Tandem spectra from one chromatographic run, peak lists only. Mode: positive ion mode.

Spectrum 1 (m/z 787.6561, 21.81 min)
{"mz_values": [184.0519, 185.0368, 186.1297, 769.6818],
 "intensity_values": [1.00, 0.21, 0.11, 0.24]}

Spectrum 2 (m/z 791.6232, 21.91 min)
{"mz_values": [124.9997, 184.0733, 185.0768, 186.0775],
 "intensity_values": [0.05, 1.00, 0.32, 0.23]}

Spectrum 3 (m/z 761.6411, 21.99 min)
{"mz_values": [184.0886, 184.9683, 742.6136],
 "intensity_values": [1.00, 0.17, 0.16]}

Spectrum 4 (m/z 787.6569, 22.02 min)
{"mz_values": [184.0959, 185.0797, 186.0612, 769.7077],
 "intensity_values": [1.00, 0.29, 0.09, 0.25]}

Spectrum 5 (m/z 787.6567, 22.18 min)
{"mz_values": [184.0302, 185.0548, 186.0721, 769.6804],
 "intensity_values": [1.00, 0.22, 0.07, 0.19]}

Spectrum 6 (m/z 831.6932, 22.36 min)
{"mz_values": [184.0225, 813.7139, 831.6946],
 "intensity_values": [1.00, 0.09, 0.30]}

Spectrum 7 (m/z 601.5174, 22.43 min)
{"mz_values": [263.2094, 265.2276, 319.2195, 339.2805, 509.4370, 527.4308, 545.4674, 582.5359, 583.5106, 601.5086],
 "intensity_values": [0.31, 0.31, 0.37, 0.33, 0.36, 0.79, 0.96, 0.24, 0.40, 1.00]}

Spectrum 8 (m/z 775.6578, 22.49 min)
{"mz_values": [184.0479, 185.0135, 185.9963, 756.5801, 757.6426],
 "intensity_values": [1.00, 0.26, 0.09, 0.05, 0.20]}

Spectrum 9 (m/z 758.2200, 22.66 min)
{"mz_values": [147.0657, 149.0449, 184.0735, 221.0845, 281.0513, 299.0620, 341.0179, 355.0702, 359.0286, 415.0370],
 "intensity_values": [0.27, 0.45, 0.44, 0.46, 1.00, 0.41, 0.76, 0.37, 0.32, 0.44]}

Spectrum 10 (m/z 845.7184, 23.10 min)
{"mz_values": [104.1066, 184.0731, 185.0767, 186.0761, 733.2712, 788.3334, 789.3364],
 "intensity_values": [0.04, 1.00, 0.11, 0.07, 0.12, 0.07, 0.32]}

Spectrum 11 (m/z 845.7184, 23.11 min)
{"mz_values": [184.1314, 607.4356, 662.5856, 788.4521, 789.3903, 790.3920, 816.1457, 827.7908, 836.4788, 837.3114],
 "intensity_values": [0.16, 0.12, 0.12, 0.13, 1.00, 0.17, 0.13, 0.22, 0.41, 0.09]}

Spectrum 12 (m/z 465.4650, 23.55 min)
{"mz_values": [373.3827, 391.3935, 411.3841],
 "intensity_values": [0.05, 0.15, 1.00]}

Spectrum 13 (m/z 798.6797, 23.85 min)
{"mz_values": [184.0732, 185.0769, 264.2688, 615.6273],
 "intensity_values": [1.00, 0.10, 0.04, 0.04]}

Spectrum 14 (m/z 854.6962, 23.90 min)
{"mz_values": [184.0341, 185.0207, 794.6266, 795.6265],
 "intensity_values": [1.00, 0.05, 0.22, 0.18]}

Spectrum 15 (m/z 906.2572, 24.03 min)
{"mz_values": [149.0448, 184.0733, 221.0843, 225.0430, 281.0510, 299.0619, 341.0176, 355.0700, 359.0284, 429.0883],
 "intensity_values": [0.18, 1.00, 0.34, 0.11, 0.28, 0.11, 0.43, 0.43, 0.19, 0.14]}

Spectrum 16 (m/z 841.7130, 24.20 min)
{"mz_values": [184.0234, 780.6983, 781.7202, 782.7320, 794.6870, 823.7883],
 "intensity_values": [1.00, 0.11, 0.64, 0.19, 0.04, 0.33]}

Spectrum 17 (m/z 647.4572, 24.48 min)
{"mz_values": [147.1170, 189.1640, 347.1775, 385.2296, 403.2404, 441.2923, 442.2951, 591.3966, 592.3999, 647.4587],
 "intensity_values": [0.01, 0.01, 0.05, 0.02, 0.01, 0.14, 0.03, 0.03, 0.01, 1.00]}

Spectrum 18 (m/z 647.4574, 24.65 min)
{"mz_values": [347.1432, 385.3299, 441.2839, 591.3683, 628.6330, 629.6138, 647.4651],
 "intensity_values": [0.03, 0.05, 0.42, 0.15, 0.03, 0.03, 1.00]}

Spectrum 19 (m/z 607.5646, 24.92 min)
{"mz_values": [137.0661, 151.0831, 249.2015, 267.2592, 325.3454, 495.2914, 551.2725, 588.5967, 589.6227, 607.5575],
 "intensity_values": [0.02, 0.02, 0.04, 0.21, 0.01, 0.01, 0.09, 0.01, 0.01, 1.00]}

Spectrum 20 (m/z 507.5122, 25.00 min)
{"mz_values": [415.5121, 433.4681, 453.4812],
 "intensity_values": [0.04, 0.19, 1.00]}

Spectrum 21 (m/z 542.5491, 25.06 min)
{"mz_values": [256.3176, 312.2346, 457.2077, 484.2709, 495.2348, 500.3852, 501.2852, 507.4312, 524.3699, 525.4116],
 "intensity_values": [0.17, 0.13, 0.12, 0.15, 0.18, 0.12, 0.11, 0.48, 0.44, 1.00]}

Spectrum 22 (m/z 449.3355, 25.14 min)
{"mz_values": [85.0643, 99.1184, 141.1514, 142.1281, 289.1489, 290.1724, 291.1794, 308.2391, 309.2246, 431.3152],
 "intensity_values": [0.32, 0.19, 1.00, 0.73, 0.36, 0.99, 0.97, 0.24, 0.35, 0.47]}

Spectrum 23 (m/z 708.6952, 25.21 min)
{"mz_values": [411.3280, 581.4565, 632.6251, 648.6565, 650.5649, 663.2838, 672.5952, 673.5629, 690.6351, 691.5746],
 "intensity_values": [0.08, 0.15, 0.67, 0.12, 1.00, 0.33, 0.07, 0.15, 0.47, 0.33]}

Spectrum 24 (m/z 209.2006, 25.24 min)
{"mz_values": [139.1087, 149.0394, 153.1934, 167.0815, 182.1802, 191.0246],
 "intensity_values": [0.29, 1.00, 0.05, 0.44, 0.24, 0.87]}

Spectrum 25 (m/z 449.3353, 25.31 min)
{"mz_values": [85.0719, 99.0482, 141.0990, 142.0964, 289.0567, 290.1650, 291.0992, 308.2507, 309.2345, 431.2180],
 "intensity_values": [0.34, 0.25, 0.77, 0.62, 0.36, 0.79, 1.00, 0.27, 0.28, 0.35]}

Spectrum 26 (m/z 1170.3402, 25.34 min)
{"mz_values": [432.4902, 919.8177, 923.5214, 1110.8926, 1113.9325, 1127.4619, 1143.8999, 1152.8535, 1154.0327, 1162.4921],
 "intensity_values": [0.24, 0.39, 0.16, 0.18, 0.19, 0.29, 0.14, 1.00, 0.26, 0.19]}

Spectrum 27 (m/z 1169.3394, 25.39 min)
{"mz_values": [835.8032, 1083.6096, 1084.9268, 1108.9087, 1109.8741, 1111.0007, 1111.9292, 1113.7537, 1150.8481, 1151.8795],
 "intensity_values": [0.18, 0.16, 0.31, 0.42, 0.33, 0.31, 0.17, 0.53, 0.79, 1.00]}

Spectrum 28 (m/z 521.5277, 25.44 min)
{"mz_values": [429.4587, 447.4450, 467.4734, 521.5212],
 "intensity_values": [0.05, 0.20, 1.00, 0.16]}

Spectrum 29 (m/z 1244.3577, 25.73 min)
{"mz_values": [656.2104, 791.7148, 969.7197, 1112.8176, 1177.7190, 1195.0953, 1198.0559, 1217.9957, 1227.0341, 1228.0801],
 "intensity_values": [0.15, 0.11, 0.17, 0.12, 0.17, 0.13, 0.12, 0.18, 1.00, 0.79]}

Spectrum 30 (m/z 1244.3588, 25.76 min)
{"mz_values": [989.8351, 1112.0608, 1112.9174, 1184.8019, 1186.0594, 1213.8942, 1223.9498, 1224.8966, 1226.0854, 1227.1047],
 "intensity_values": [0.09, 0.07, 0.08, 0.09, 0.06, 0.09, 0.07, 0.06, 1.00, 0.70]}

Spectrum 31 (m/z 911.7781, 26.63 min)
{"mz_values": [910.6604, 911.0305, 911.0987, 911.1856, 911.6615],
 "intensity_values": [1.00, 0.01, 0.01, 0.01, 0.72]}

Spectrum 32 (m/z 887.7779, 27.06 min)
{"mz_values": [587.5269, 588.5139, 589.5042, 590.5051, 591.5472, 599.5415, 601.5361, 869.7937, 870.8423, 887.7715],
 "intensity_values": [0.16, 0.16, 0.24, 0.29, 0.28, 0.18, 0.14, 1.00, 0.90, 0.60]}

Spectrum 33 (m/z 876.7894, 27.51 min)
{"mz_values": [576.1750, 577.0168, 577.8998, 578.6059, 579.4892, 601.9806, 602.7015, 603.4776, 858.9255, 859.7664],
 "intensity_values": [0.55, 0.97, 0.73, 0.69, 0.30, 0.67, 1.00, 0.50, 0.55, 0.36]}

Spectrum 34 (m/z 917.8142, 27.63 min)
{"mz_values": [613.6251, 621.5436, 633.6136, 634.8521, 635.6111, 637.6669, 647.5722, 661.6251, 900.0376, 917.8033],
 "intensity_values": [0.12, 0.03, 0.04, 0.04, 0.13, 0.03, 0.18, 0.05, 0.04, 1.00]}

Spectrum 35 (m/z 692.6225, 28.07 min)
{"mz_values": [161.1095, 243.1954, 369.2782, 370.2831, 371.4114, 414.2685, 674.5188, 675.5433],
 "intensity_values": [0.04, 0.05, 0.64, 1.00, 0.42, 0.05, 0.17, 0.36]}

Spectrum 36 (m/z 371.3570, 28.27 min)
{"mz_values": [216.2198, 230.2355, 234.2701, 243.2432, 244.2187, 258.2487, 259.2724, 260.2565, 274.2685, 288.2618],
 "intensity_values": [0.44, 0.34, 0.38, 0.46, 1.00, 0.61, 0.32, 0.72, 0.57, 0.62]}

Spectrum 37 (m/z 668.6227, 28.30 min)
{"mz_values": [369.3867, 370.3408, 371.3356, 651.6440],
 "intensity_values": [0.33, 1.00, 0.56, 0.05]}

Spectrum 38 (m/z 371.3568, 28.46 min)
{"mz_values": [161.1436, 190.1759, 204.1790, 216.1571, 243.2074, 244.1941, 258.2274, 260.2346, 274.2621, 288.2674],
 "intensity_values": [0.35, 0.34, 0.35, 0.41, 0.45, 1.00, 0.58, 0.62, 0.49, 0.56]}

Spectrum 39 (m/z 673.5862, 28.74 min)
{"mz_values": [303.2360, 304.1954, 305.1754],
 "intensity_values": [1.00, 0.66, 0.08]}

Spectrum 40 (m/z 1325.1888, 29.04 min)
{"mz_values": [655.8290, 673.7031, 674.6065, 719.7419, 1169.9287, 1262.8397, 1265.2833, 1266.9858, 1294.3218, 1295.1868],
 "intensity_values": [0.24, 0.75, 0.29, 0.26, 0.27, 0.25, 0.63, 0.35, 0.44, 1.00]}

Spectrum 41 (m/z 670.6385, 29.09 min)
{"mz_values": [283.2375, 301.1506, 303.2097, 370.3494, 371.3593, 610.6635, 612.4485, 652.6456, 653.6079, 661.5085],
 "intensity_values": [0.11, 0.31, 1.00, 0.41, 0.43, 0.10, 0.10, 0.20, 0.51, 0.08]}

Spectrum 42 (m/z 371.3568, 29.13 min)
{"mz_values": [161.1548, 204.2108, 216.1925, 234.2336, 243.2291, 244.2102, 258.2359, 260.2681, 274.2773, 288.2709],
 "intensity_values": [0.40, 0.37, 0.42, 0.39, 0.48, 1.00, 0.62, 0.66, 0.54, 0.59]}

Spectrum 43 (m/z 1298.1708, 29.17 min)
{"mz_values": [144.1086, 244.0426, 261.7850, 264.9178, 268.1749, 275.2946, 1093.7274, 1256.0874, 1278.9678, 1279.9565],
 "intensity_values": [0.95, 0.72, 0.58, 0.72, 0.60, 0.64, 0.69, 0.66, 0.84, 1.00]}

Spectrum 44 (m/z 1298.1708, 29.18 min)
{"mz_values": [963.9971, 1044.8517, 1209.1725, 1239.9402, 1266.9612, 1279.0737, 1280.0681, 1280.9202, 1282.0026, 1283.8901],
 "intensity_values": [0.24, 0.28, 0.18, 0.21, 0.30, 1.00, 0.37, 0.52, 0.52, 0.24]}

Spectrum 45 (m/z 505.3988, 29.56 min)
{"mz_values": [388.7780, 445.1642, 446.0906, 447.2177, 469.1729, 470.5490, 486.5841, 487.4334, 488.3462, 497.0198],
 "intensity_values": [0.09, 0.20, 0.12, 0.29, 0.08, 0.09, 0.08, 0.41, 0.12, 1.00]}

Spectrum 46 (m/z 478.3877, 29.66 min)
{"mz_values": [102.1059, 110.1184, 128.9534, 167.9934, 179.1781, 196.9555, 409.0014, 458.3494, 460.2358, 469.1086],
 "intensity_values": [0.05, 0.05, 0.11, 1.00, 0.05, 0.05, 0.05, 0.05, 0.10, 0.05]}

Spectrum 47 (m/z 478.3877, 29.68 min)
{"mz_values": [168.0583, 337.7981, 361.3990, 393.1266, 418.3178, 419.5050, 433.3263, 446.0941, 460.3042, 461.2797],
 "intensity_values": [0.22, 0.13, 0.13, 0.21, 0.22, 0.17, 0.26, 0.15, 1.00, 0.54]}

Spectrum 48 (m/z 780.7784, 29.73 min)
{"mz_values": [311.2949, 339.3153, 353.4067, 367.3486, 395.3858, 423.4257, 451.4549, 479.5054, 493.4722, 507.5663],
 "intensity_values": [0.36, 0.60, 0.20, 0.63, 0.65, 0.86, 0.83, 1.00, 0.23, 0.74]}

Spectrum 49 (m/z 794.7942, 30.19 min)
{"mz_values": [325.2494, 353.2883, 381.3417, 409.3488, 423.4423, 451.3695, 479.5037, 493.4608, 507.4575, 535.4927],
 "intensity_values": [0.46, 0.65, 0.30, 0.23, 0.23, 0.47, 1.00, 0.22, 0.77, 0.47]}

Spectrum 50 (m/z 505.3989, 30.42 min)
{"mz_values": [389.1217, 420.9814, 445.2665, 446.1862, 447.1177, 469.4022, 487.3508, 488.3090, 496.7853, 497.5544],
 "intensity_values": [0.16, 0.25, 0.34, 0.15, 0.33, 0.30, 0.60, 0.36, 1.00, 0.33]}

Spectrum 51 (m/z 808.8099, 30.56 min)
{"mz_values": [339.2937, 367.3438, 395.3847, 423.3997, 437.3995, 451.4208, 465.4659, 479.4429, 493.4677, 507.4985],
 "intensity_values": [0.23, 0.41, 0.45, 1.00, 0.10, 0.75, 0.13, 0.78, 0.14, 0.37]}

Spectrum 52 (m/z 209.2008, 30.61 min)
{"mz_values": [100.1281, 139.1046, 148.9948, 167.0782, 182.1582, 191.0042],
 "intensity_values": [0.05, 0.25, 1.00, 0.45, 0.25, 0.82]}

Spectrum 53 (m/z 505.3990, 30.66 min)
{"mz_values": [252.9755, 420.3024, 422.8379, 445.1891, 446.2668, 447.1437, 487.2751, 488.2182, 496.8244, 497.5423],
 "intensity_values": [0.31, 0.27, 0.21, 0.45, 0.21, 0.37, 0.79, 0.29, 1.00, 0.37]}

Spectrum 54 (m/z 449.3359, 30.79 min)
{"mz_values": [141.0998, 142.0573, 289.2013, 290.1653, 291.2101, 308.1574, 309.2307, 391.0168, 431.3345, 432.1631],
 "intensity_values": [1.00, 0.74, 0.46, 0.69, 0.78, 0.28, 0.36, 0.23, 0.48, 0.17]}

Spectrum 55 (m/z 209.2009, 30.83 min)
{"mz_values": [100.1289, 139.1326, 149.0035, 153.1582, 167.0118, 182.1320, 191.0031],
 "intensity_values": [0.07, 0.26, 1.00, 0.06, 0.55, 0.28, 0.96]}

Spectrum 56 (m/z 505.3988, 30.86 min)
{"mz_values": [329.1777, 420.9730, 445.1304, 446.3037, 447.2784, 462.7275, 487.4145, 488.3678, 496.8669, 497.5471],
 "intensity_values": [0.31, 0.18, 0.41, 0.22, 0.60, 0.20, 0.85, 0.56, 1.00, 0.41]}

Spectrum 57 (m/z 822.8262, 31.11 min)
{"mz_values": [325.3184, 353.3124, 381.3774, 437.5340, 451.5114, 479.5234, 493.5014, 507.5101, 521.5690, 535.5644],
 "intensity_values": [0.29, 0.63, 0.40, 0.27, 0.30, 0.67, 0.36, 1.00, 0.30, 0.50]}

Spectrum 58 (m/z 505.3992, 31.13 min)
{"mz_values": [387.0648, 389.0870, 420.1707, 445.1203, 446.1105, 447.1788, 487.4446, 488.4966, 497.1760, 505.3925],
 "intensity_values": [0.11, 0.09, 0.18, 0.23, 0.20, 0.42, 0.69, 0.37, 1.00, 0.92]}

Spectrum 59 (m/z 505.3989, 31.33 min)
{"mz_values": [420.0160, 445.1450, 447.1835, 463.2851, 469.4094, 486.6961, 487.4221, 488.4147, 496.7751, 497.4481],
 "intensity_values": [0.32, 0.35, 0.47, 0.23, 0.24, 0.23, 1.00, 0.36, 0.97, 0.34]}

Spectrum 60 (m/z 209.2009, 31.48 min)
{"mz_values": [139.1128, 149.0097, 167.0467, 182.1782, 191.0175],
 "intensity_values": [0.21, 1.00, 0.54, 0.25, 0.82]}

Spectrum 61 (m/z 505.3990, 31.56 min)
{"mz_values": [329.2639, 419.9855, 420.7630, 444.9898, 446.9299, 448.0667, 469.4957, 487.4467, 488.4506, 497.1239],
 "intensity_values": [0.19, 0.26, 0.24, 0.51, 0.37, 0.18, 0.25, 0.56, 0.34, 1.00]}

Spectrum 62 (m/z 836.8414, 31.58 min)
{"mz_values": [339.3283, 367.3558, 395.3680, 423.4338, 451.4347, 479.4878, 493.5640, 507.5471, 521.4836, 535.5342],
 "intensity_values": [0.19, 0.41, 0.45, 0.76, 1.00, 0.69, 0.20, 0.70, 0.14, 0.27]}

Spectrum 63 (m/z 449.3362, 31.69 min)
{"mz_values": [85.1153, 141.0648, 142.1277, 290.1824, 291.1509, 308.2631, 309.2423, 389.1754, 431.3220, 449.3306],
 "intensity_values": [0.21, 0.55, 0.35, 0.38, 0.61, 0.24, 0.19, 0.16, 0.20, 1.00]}

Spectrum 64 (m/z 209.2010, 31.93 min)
{"mz_values": [139.1258, 149.0331, 167.0194, 182.1557, 190.9809],
 "intensity_values": [0.25, 1.00, 0.49, 0.30, 0.96]}

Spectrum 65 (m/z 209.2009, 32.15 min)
{"mz_values": [139.0853, 149.0221, 153.1419, 166.1994, 167.0241, 182.1499, 191.0083],
 "intensity_values": [0.26, 1.00, 0.04, 0.05, 0.53, 0.20, 0.89]}

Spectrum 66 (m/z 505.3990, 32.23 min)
{"mz_values": [419.8936, 420.9108, 445.1099, 447.0265, 447.9858, 461.0241, 486.7254, 487.3964, 488.2412, 497.0223],
 "intensity_values": [0.08, 0.16, 0.23, 0.27, 0.21, 0.13, 0.13, 0.26, 0.11, 1.00]}

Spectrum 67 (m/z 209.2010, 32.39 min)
{"mz_values": [139.1341, 149.0464, 167.0564, 182.2256, 191.0272],
 "intensity_values": [0.27, 1.00, 0.52, 0.25, 0.82]}

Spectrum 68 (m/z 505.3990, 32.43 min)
{"mz_values": [388.9920, 419.9497, 420.8272, 423.0746, 445.3543, 447.0854, 487.3082, 488.5020, 497.0368, 505.3957],
 "intensity_values": [0.15, 0.14, 0.13, 0.13, 0.17, 0.35, 0.46, 0.16, 0.89, 1.00]}

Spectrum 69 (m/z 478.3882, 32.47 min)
{"mz_values": [128.9531, 167.9936, 188.8695, 211.0014, 304.9707, 317.2708, 331.0490, 352.9406, 377.8082, 460.2368],
 "intensity_values": [0.18, 1.00, 0.06, 0.07, 0.07, 0.07, 0.07, 0.07, 0.06, 0.12]}

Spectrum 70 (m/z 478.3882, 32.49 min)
{"mz_values": [168.0736, 392.9701, 397.1501, 411.2110, 418.1952, 419.1617, 420.4105, 447.4125, 460.1937, 461.2824],
 "intensity_values": [0.14, 0.13, 0.14, 0.16, 0.28, 0.19, 0.22, 0.18, 1.00, 0.40]}

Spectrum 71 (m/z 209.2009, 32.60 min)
{"mz_values": [100.1033, 139.1007, 149.0861, 167.0070, 182.2041, 191.0294],
 "intensity_values": [0.06, 0.23, 1.00, 0.50, 0.27, 0.82]}

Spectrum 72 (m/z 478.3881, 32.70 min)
{"mz_values": [100.0192, 128.9532, 166.1804, 167.9934, 213.8988, 257.9554, 279.3369, 439.0397, 460.2350],
 "intensity_values": [0.06, 0.12, 0.05, 1.00, 0.05, 0.06, 0.05, 0.05, 0.14]}

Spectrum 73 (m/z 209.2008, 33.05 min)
{"mz_values": [139.0760, 148.9889, 152.9706, 166.1314, 167.0363, 182.1862, 190.9732],
 "intensity_values": [0.29, 1.00, 0.04, 0.04, 0.51, 0.34, 0.84]}

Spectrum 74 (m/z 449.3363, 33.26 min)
{"mz_values": [85.0964, 141.0834, 142.1378, 289.0548, 290.1407, 291.1515, 308.2535, 309.2747, 431.4149, 449.3412],
 "intensity_values": [0.23, 0.46, 0.41, 0.22, 0.44, 0.40, 0.12, 0.22, 0.13, 1.00]}

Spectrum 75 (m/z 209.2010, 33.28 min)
{"mz_values": [139.1035, 149.0245, 167.0467, 182.2015, 191.0022],
 "intensity_values": [0.23, 1.00, 0.51, 0.25, 0.92]}

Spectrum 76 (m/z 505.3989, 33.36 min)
{"mz_values": [329.3356, 420.0457, 445.2174, 446.2284, 447.1620, 469.5148, 486.9079, 487.5399, 488.4001, 496.9549],
 "intensity_values": [0.18, 0.18, 0.33, 0.18, 0.27, 0.15, 0.19, 0.31, 0.14, 1.00]}

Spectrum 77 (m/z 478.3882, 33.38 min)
{"mz_values": [128.9533, 167.9934, 195.0045, 211.0021, 265.8408, 283.1756, 295.0477, 460.2375, 471.8525, 478.3934],
 "intensity_values": [0.14, 1.00, 0.08, 0.08, 0.07, 0.08, 0.07, 0.09, 0.07, 0.08]}

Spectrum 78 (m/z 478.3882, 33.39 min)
{"mz_values": [168.0703, 397.1418, 411.1004, 418.0605, 419.2275, 420.0724, 421.0424, 433.3904, 460.3149, 461.2505],
 "intensity_values": [0.19, 0.17, 0.12, 0.33, 0.26, 0.15, 0.20, 0.11, 1.00, 0.43]}

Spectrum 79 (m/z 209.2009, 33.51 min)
{"mz_values": [100.1000, 139.1208, 149.0333, 166.1217, 167.0133, 182.2281, 191.0281],
 "intensity_values": [0.07, 0.25, 1.00, 0.05, 0.52, 0.31, 0.88]}

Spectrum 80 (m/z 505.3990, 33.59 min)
{"mz_values": [389.1282, 420.0256, 445.4117, 446.1475, 447.1497, 468.9955, 486.5404, 487.4606, 488.4029, 496.9486],
 "intensity_values": [0.17, 0.24, 0.23, 0.13, 0.48, 0.13, 0.13, 0.40, 0.14, 1.00]}

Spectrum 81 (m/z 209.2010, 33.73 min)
{"mz_values": [100.1225, 139.0809, 149.0450, 167.0429, 182.1787, 191.0215],
 "intensity_values": [0.09, 0.25, 1.00, 0.50, 0.26, 0.82]}

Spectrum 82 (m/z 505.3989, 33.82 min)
{"mz_values": [174.2006, 421.0786, 445.2358, 447.1172, 448.0851, 461.1354, 487.4252, 488.4331, 496.8195, 497.4683],
 "intensity_values": [0.15, 0.14, 0.28, 0.29, 0.15, 0.17, 0.87, 0.28, 1.00, 0.37]}

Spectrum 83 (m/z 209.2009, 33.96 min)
{"mz_values": [100.1301, 139.0883, 148.9890, 153.1602, 167.0514, 182.1973, 190.9374],
 "intensity_values": [0.07, 0.26, 1.00, 0.04, 0.45, 0.24, 0.88]}

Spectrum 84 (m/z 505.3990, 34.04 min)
{"mz_values": [387.1209, 389.1216, 420.1024, 420.8262, 445.1978, 446.3300, 447.2131, 487.5158, 488.4355, 496.9415],
 "intensity_values": [0.16, 0.21, 0.16, 0.18, 0.36, 0.14, 0.39, 0.68, 0.19, 1.00]}

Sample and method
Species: Homo sapiens
Study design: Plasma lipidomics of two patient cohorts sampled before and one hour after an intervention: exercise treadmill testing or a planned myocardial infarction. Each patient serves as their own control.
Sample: method: LC-MS positive mode, Orbitrap Velos, CSH column; extract: modified Folch chloroform/methanol; material: plasma
Title: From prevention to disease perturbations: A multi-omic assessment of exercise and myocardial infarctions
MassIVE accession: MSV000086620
